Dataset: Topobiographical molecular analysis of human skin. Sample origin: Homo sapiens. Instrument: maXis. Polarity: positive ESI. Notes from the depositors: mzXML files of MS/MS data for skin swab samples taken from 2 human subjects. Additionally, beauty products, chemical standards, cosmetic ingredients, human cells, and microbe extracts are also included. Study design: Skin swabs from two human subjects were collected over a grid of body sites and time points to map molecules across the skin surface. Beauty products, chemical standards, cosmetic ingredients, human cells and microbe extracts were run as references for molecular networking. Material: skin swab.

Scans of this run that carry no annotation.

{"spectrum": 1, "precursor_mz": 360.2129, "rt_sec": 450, "masses": [105.035, 106.040, 163.076, 164.078], "heights": [49, 7, 100, 18]}

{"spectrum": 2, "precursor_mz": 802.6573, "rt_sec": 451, "masses": [133.087, 139.115, 152.057, 157.120, 161.095, 175.129, 183.075, 227.062, 283.262, 284.267, 425.361, 634.651, 785.548, 786.564], "heights": [8, 9, 10, 9, 9, 11, 8, 8, 100, 20, 9, 10, 12, 10]}

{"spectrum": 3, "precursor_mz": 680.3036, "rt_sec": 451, "masses": [337.107, 338.109, 339.109, 365.136, 365.290, 366.137, 367.145, 637.320], "heights": [48, 18, 5, 100, 5, 21, 4, 5]}

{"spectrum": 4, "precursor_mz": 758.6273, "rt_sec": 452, "masses": [95.090, 117.089, 133.087, 253.129, 263.102, 283.263, 284.266, 377.223, 414.899, 443.311, 579.253, 674.250, 741.532, 742.541], "heights": [10, 15, 10, 14, 12, 100, 35, 10, 11, 11, 11, 11, 35, 23]}

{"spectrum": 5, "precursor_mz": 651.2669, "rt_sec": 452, "masses": [133.089, 149.047, 193.125, 215.129, 256.816, 277.209, 291.227, 337.106, 338.109, 340.110, 423.345, 434.080, 581.336, 648.348], "heights": [4, 4, 5, 5, 4, 5, 5, 100, 24, 5, 4, 5, 5, 11]}

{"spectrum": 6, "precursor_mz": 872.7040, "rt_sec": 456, "masses": [95.086, 133.105, 177.114, 193.181, 273.182, 297.229, 307.222, 309.138, 309.279, 310.282, 627.786, 705.673, 716.564, 856.607], "heights": [8, 8, 10, 8, 10, 9, 9, 8, 100, 14, 8, 8, 9, 10]}

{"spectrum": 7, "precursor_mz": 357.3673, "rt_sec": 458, "masses": [105.033, 114.074, 163.076, 171.137, 191.111, 195.173, 214.190, 219.242, 223.211, 241.226, 256.249, 303.301, 303.740, 332.306], "heights": [44, 7, 100, 8, 8, 10, 8, 7, 7, 8, 7, 13, 9, 8]}

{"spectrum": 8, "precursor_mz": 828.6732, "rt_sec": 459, "masses": [173.152, 179.149, 184.070, 195.137, 231.199, 305.082, 309.279, 310.284, 317.135, 353.222, 361.733, 380.218, 811.585, 824.566], "heights": [18, 14, 28, 15, 18, 14, 100, 33, 14, 16, 16, 21, 16, 18]}

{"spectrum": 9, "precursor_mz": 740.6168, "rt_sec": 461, "masses": [113.057, 121.100, 125.099, 133.090, 155.088, 221.142, 293.702, 295.842, 309.277, 310.283, 553.966, 633.919, 723.522, 724.520], "heights": [22, 17, 14, 24, 15, 14, 14, 16, 100, 50, 16, 14, 37, 22]}

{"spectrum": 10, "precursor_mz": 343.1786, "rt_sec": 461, "masses": [97.064, 99.045, 105.034, 106.035, 149.054, 163.075, 164.080, 201.165, 299.265, 301.143, 309.233], "heights": [6, 7, 27, 6, 5, 100, 13, 7, 5, 6, 5]}

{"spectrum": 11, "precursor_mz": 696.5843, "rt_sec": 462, "masses": [105.074, 133.087, 201.134, 210.109, 243.145, 249.121, 265.164, 305.186, 309.278, 310.283, 365.141, 381.103, 679.503, 680.495], "heights": [10, 16, 9, 11, 11, 9, 11, 9, 100, 11, 11, 11, 17, 13]}

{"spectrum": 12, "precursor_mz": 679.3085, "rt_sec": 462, "masses": [337.104, 338.109, 339.114, 365.135, 366.140, 367.144], "heights": [73, 11, 5, 100, 23, 6]}

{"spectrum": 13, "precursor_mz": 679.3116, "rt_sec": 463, "masses": [337.105, 338.106, 339.109, 365.135, 366.139], "heights": [56, 10, 5, 100, 23]}

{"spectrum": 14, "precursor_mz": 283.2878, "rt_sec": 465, "masses": [107.085, 121.101, 125.098, 135.116, 139.112, 149.132, 151.146, 167.143, 177.163, 181.158, 191.180, 247.241, 248.246, 265.251], "heights": [21, 27, 27, 48, 38, 38, 26, 28, 33, 39, 29, 100, 23, 48]}

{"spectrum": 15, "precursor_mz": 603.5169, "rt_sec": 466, "masses": [230.005, 238.105, 239.091, 265.248, 321.212, 322.210, 339.219, 340.222, 341.228, 357.233, 358.236, 365.131, 365.160, 535.298], "heights": [8, 8, 8, 14, 25, 13, 100, 23, 10, 25, 12, 13, 9, 8]}

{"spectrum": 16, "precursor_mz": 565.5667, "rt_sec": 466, "masses": [95.085, 143.108, 153.132, 171.137, 247.240, 248.246, 265.252, 266.252, 283.264, 309.276, 327.192, 529.499, 547.505, 548.503], "heights": [9, 8, 8, 9, 23, 9, 100, 25, 60, 15, 11, 14, 12, 10]}

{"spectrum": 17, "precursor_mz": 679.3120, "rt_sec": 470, "masses": [337.105, 338.110, 365.136, 366.140, 367.144], "heights": [37, 9, 100, 28, 7]}

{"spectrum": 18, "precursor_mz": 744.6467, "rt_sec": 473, "masses": [135.117, 221.139, 293.937, 294.831, 314.316, 337.106, 338.104, 460.432, 494.255, 503.316, 541.375, 727.560, 728.565, 729.548], "heights": [34, 34, 34, 34, 38, 100, 45, 34, 39, 36, 34, 78, 72, 35]}

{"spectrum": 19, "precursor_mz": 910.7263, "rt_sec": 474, "masses": [147.118, 217.121, 331.211, 338.107, 349.287, 365.179, 450.110, 473.359, 563.398, 569.422, 605.348, 621.441, 906.657, 906.703], "heights": [61, 70, 67, 67, 64, 85, 61, 70, 64, 64, 64, 64, 76, 100]}

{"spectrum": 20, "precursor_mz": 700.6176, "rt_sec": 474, "masses": [133.086, 142.088, 163.075, 184.075, 196.121, 253.202, 313.304, 337.103, 343.153, 349.250, 474.359, 498.742, 683.526, 684.525], "heights": [44, 36, 68, 95, 34, 34, 77, 58, 38, 71, 48, 39, 100, 68]}

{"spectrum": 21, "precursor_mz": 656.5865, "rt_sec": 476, "masses": [117.093, 133.086, 134.086, 161.119, 177.112, 313.314, 327.240, 339.105, 347.217, 395.338, 415.249, 639.505, 640.497, 653.412], "heights": [18, 26, 19, 24, 15, 16, 16, 31, 16, 14, 23, 100, 30, 16]}

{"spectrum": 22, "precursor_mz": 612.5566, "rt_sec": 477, "masses": [177.109, 221.138, 223.148, 265.170, 267.155, 283.173, 314.307, 366.213, 371.231, 425.381, 507.424, 595.478, 596.477, 597.483], "heights": [32, 28, 20, 25, 25, 18, 26, 17, 33, 17, 17, 100, 44, 24]}

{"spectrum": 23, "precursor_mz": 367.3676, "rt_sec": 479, "masses": [145.100, 159.118, 243.097, 365.136], "heights": [4, 5, 6, 100]}

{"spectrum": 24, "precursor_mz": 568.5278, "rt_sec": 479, "masses": [97.113, 133.083, 167.147, 177.114, 221.135, 272.200, 279.229, 314.314, 328.196, 523.400, 549.426, 551.454, 552.457, 553.455], "heights": [9, 40, 8, 22, 13, 9, 9, 17, 13, 11, 8, 100, 54, 15]}

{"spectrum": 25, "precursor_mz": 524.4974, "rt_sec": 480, "masses": [117.090, 133.085, 135.108, 177.110, 239.168, 265.162, 283.176, 313.306, 317.926, 366.137, 507.424, 508.428, 509.426, 521.215], "heights": [8, 12, 8, 22, 8, 13, 14, 14, 8, 11, 100, 49, 9, 12]}

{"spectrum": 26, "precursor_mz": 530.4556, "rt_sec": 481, "masses": [133.093, 149.098, 181.124, 195.098, 200.087, 203.181, 215.157, 219.139, 253.072, 365.130, 378.812, 451.410, 471.341, 515.354], "heights": [100, 50, 48, 46, 46, 50, 43, 46, 46, 48, 46, 50, 48, 54]}

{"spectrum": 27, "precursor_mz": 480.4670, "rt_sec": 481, "masses": [105.070, 133.084, 141.114, 155.182, 161.100, 177.110, 199.140, 221.138, 239.147, 240.156, 270.286, 463.401, 464.400, 465.404], "heights": [6, 9, 9, 6, 7, 8, 6, 6, 18, 9, 6, 100, 21, 7]}

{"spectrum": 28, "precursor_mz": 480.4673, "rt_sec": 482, "masses": [133.086, 139.145, 177.110, 221.127, 225.261, 239.149, 240.148, 288.231, 313.312, 314.319, 376.352, 463.399, 464.401, 465.406], "heights": [29, 7, 11, 7, 11, 36, 10, 7, 13, 7, 8, 100, 47, 13]}

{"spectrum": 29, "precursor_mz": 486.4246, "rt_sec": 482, "masses": [134.086, 141.120, 227.152, 301.295, 311.288, 325.324, 335.287, 338.104, 405.350, 427.364, 445.083, 483.337, 483.383, 484.467], "heights": [33, 39, 37, 33, 40, 39, 37, 33, 35, 100, 35, 39, 46, 30]}

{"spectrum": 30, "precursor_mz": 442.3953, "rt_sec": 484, "masses": [115.070, 120.091, 133.099, 151.146, 173.146, 175.142, 179.104, 307.270, 333.288, 378.301, 405.336, 407.336, 422.383, 425.344], "heights": [79, 75, 71, 68, 100, 71, 75, 68, 71, 86, 57, 75, 54, 71]}

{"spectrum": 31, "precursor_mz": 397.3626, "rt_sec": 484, "masses": [95.084, 104.948, 142.987, 152.106, 163.067, 191.001, 227.176, 231.209, 261.257, 288.120, 381.351, 395.366], "heights": [67, 64, 81, 67, 58, 58, 53, 67, 53, 53, 53, 100]}

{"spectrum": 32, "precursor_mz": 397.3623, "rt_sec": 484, "masses": [125.097, 141.163, 196.121, 221.148, 241.195, 304.190, 333.186, 338.107, 350.195, 352.867, 358.684, 381.273, 381.312, 395.375], "heights": [70, 81, 78, 93, 74, 93, 85, 81, 74, 74, 96, 100, 89, 85]}

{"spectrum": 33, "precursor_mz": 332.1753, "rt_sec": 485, "masses": [105.034, 106.038, 129.055, 149.059, 150.061, 184.884, 259.128, 295.183, 303.878], "heights": [21, 6, 5, 100, 27, 5, 5, 5, 5]}

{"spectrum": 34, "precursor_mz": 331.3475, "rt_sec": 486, "masses": [105.033, 105.076, 106.039, 107.085, 149.060, 149.863, 150.063, 151.061, 184.898, 239.131, 268.024, 279.704, 281.910, 295.190], "heights": [43, 6, 7, 6, 100, 5, 24, 6, 6, 6, 6, 6, 5, 6]}

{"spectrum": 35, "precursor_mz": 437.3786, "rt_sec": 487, "masses": [95.084, 121.106, 145.101, 155.093, 158.113, 172.122, 194.105, 225.163, 240.140, 270.238, 271.197, 294.206, 295.206, 299.200], "heights": [100, 68, 65, 76, 59, 62, 57, 57, 57, 62, 59, 59, 57, 84]}

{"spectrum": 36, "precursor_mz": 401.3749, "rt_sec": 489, "masses": [105.069, 150.107, 151.112, 162.142, 189.134, 224.168, 237.167, 253.193, 273.251, 291.269, 292.274, 361.242, 365.324, 399.337], "heights": [53, 53, 49, 49, 49, 47, 49, 49, 47, 79, 68, 55, 100, 91]}

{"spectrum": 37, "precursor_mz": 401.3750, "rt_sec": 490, "masses": [95.084, 117.071, 119.084, 132.088, 133.093, 159.123, 163.113, 269.138, 291.270, 314.073, 337.105, 368.347, 399.300, 399.355], "heights": [47, 63, 49, 53, 47, 59, 100, 49, 80, 45, 47, 49, 71, 67]}

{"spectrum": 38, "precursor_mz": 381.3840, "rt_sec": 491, "masses": [91.053, 109.100, 131.085, 133.098, 143.089, 147.116, 155.177, 157.095, 159.114, 173.128, 179.179, 187.150, 241.195, 261.255], "heights": [54, 67, 68, 67, 53, 81, 54, 81, 96, 79, 51, 72, 67, 100]}

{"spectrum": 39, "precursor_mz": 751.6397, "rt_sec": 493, "masses": [124.074, 175.135, 270.213, 337.105, 387.268, 452.848, 531.368, 601.894, 737.617, 737.672, 748.393, 749.400, 749.491, 749.598], "heights": [53, 53, 55, 63, 67, 53, 53, 57, 61, 61, 57, 65, 63, 100]}

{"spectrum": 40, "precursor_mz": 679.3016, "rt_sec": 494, "masses": [337.104, 338.109, 365.136, 366.139, 598.492], "heights": [48, 11, 100, 23, 4]}

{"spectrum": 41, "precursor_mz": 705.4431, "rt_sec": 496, "masses": [163.076, 184.071, 185.072, 235.141, 298.076, 355.108, 363.054, 365.136, 366.143, 367.138, 450.258, 585.435, 586.442, 703.504], "heights": [5, 8, 5, 5, 4, 4, 5, 100, 16, 4, 4, 7, 5, 6]}

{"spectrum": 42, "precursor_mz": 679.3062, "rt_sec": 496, "masses": [337.106, 338.105, 365.135, 366.137, 367.145, 598.495, 677.463], "heights": [69, 10, 100, 21, 6, 4, 6]}

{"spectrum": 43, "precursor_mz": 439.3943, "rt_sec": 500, "masses": [95.086, 105.068, 123.117, 133.104, 135.078, 149.061, 149.101, 150.059, 160.123, 185.135, 191.185, 255.228, 256.226, 338.126], "heights": [62, 63, 72, 92, 38, 58, 46, 63, 35, 49, 42, 100, 39, 37]}

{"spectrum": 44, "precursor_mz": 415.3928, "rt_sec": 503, "masses": [94.078, 123.084, 142.077, 168.982, 169.095, 244.153, 271.214, 272.981, 397.349, 399.367, 413.228, 413.277, 413.341, 413.371], "heights": [40, 40, 43, 37, 37, 42, 39, 49, 100, 42, 43, 51, 52, 52]}

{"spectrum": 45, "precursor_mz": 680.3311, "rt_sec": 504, "masses": [337.105, 338.105, 365.136, 366.139, 367.141, 677.500], "heights": [50, 10, 100, 35, 4, 5]}

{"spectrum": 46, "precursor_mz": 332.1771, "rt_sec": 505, "masses": [105.033, 106.038, 126.100, 136.083, 149.060, 150.065, 162.910, 175.058], "heights": [23, 5, 5, 5, 100, 21, 5, 5]}

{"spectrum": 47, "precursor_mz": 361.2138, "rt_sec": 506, "masses": [105.033, 106.037, 163.075, 164.078], "heights": [24, 5, 100, 23]}

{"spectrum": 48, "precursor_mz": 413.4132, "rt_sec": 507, "masses": [105.073, 159.121, 161.132, 171.129, 173.129, 203.141, 221.221, 283.244, 297.257, 353.318, 395.367, 396.366, 411.317, 411.360], "heights": [16, 18, 24, 22, 17, 13, 21, 16, 15, 23, 100, 33, 29, 25]}

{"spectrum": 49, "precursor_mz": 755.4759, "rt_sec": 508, "masses": [95.090, 109.063, 131.078, 145.102, 173.154, 212.126, 251.187, 269.723, 272.702, 365.136, 366.137, 367.146, 367.291, 407.834], "heights": [5, 5, 5, 5, 11, 5, 6, 9, 5, 100, 25, 5, 5, 5]}

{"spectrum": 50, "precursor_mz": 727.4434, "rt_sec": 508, "masses": [135.118, 149.132, 164.005, 234.176, 259.198, 261.222, 337.105, 338.108, 339.282, 341.884, 343.197, 349.908, 395.358, 413.267], "heights": [7, 7, 6, 9, 7, 8, 100, 20, 12, 7, 7, 7, 7, 12]}

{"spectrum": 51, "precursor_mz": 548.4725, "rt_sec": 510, "masses": [115.111, 117.090, 173.154, 233.174, 269.725, 277.213, 298.743, 337.104, 533.461, 539.911, 540.412, 540.914, 542.389, 542.892], "heights": [24, 23, 29, 15, 23, 32, 18, 21, 17, 100, 67, 21, 62, 22]}

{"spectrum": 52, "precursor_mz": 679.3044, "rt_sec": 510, "masses": [125.102, 186.022, 250.250, 291.220, 327.076, 337.105, 338.108, 339.108, 364.662, 365.136, 366.139, 676.490, 677.475, 677.626], "heights": [5, 6, 5, 6, 5, 82, 15, 8, 5, 100, 43, 6, 5, 5]}

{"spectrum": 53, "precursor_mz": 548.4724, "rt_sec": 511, "masses": [173.155, 231.195, 233.172, 272.696, 277.212, 295.227, 298.738, 301.219, 337.101, 539.912, 540.414, 540.919, 542.393, 542.887], "heights": [20, 14, 12, 12, 12, 16, 13, 14, 13, 100, 40, 17, 12, 26]}

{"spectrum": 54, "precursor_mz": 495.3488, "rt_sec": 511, "masses": [137.012, 143.105, 155.103, 207.174, 239.150, 308.261, 339.088, 355.255, 355.322, 421.196, 434.339, 449.368, 492.372, 493.405], "heights": [43, 100, 45, 57, 43, 50, 43, 50, 52, 55, 48, 50, 50, 70]}

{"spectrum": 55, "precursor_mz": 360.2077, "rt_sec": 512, "masses": [105.033, 163.076, 164.078], "heights": [26, 100, 21]}

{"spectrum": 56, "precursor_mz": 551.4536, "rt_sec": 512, "masses": [115.113, 173.158, 231.196, 280.233, 331.226, 338.107, 532.500, 539.907, 540.413, 542.391, 542.886, 548.422, 548.926, 549.423], "heights": [52, 62, 37, 28, 29, 39, 30, 50, 100, 32, 71, 81, 63, 64]}

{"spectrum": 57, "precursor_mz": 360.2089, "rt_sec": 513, "masses": [105.034, 106.040, 163.075, 164.077], "heights": [43, 6, 100, 20]}

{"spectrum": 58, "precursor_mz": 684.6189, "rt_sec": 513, "masses": [121.065, 174.911, 193.123, 219.126, 263.234, 289.235, 339.105, 365.138, 366.136, 367.138, 407.373, 650.567, 667.537, 668.541], "heights": [31, 31, 31, 32, 35, 32, 42, 50, 49, 62, 43, 32, 100, 54]}

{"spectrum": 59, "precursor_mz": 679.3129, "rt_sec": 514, "masses": [337.104, 338.106, 365.135, 366.139, 367.140, 663.461, 677.599], "heights": [61, 17, 100, 32, 7, 4, 4]}

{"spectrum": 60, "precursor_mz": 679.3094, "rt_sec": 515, "masses": [283.264, 337.105, 338.106, 365.135, 366.140, 367.142], "heights": [4, 62, 6, 100, 21, 7]}
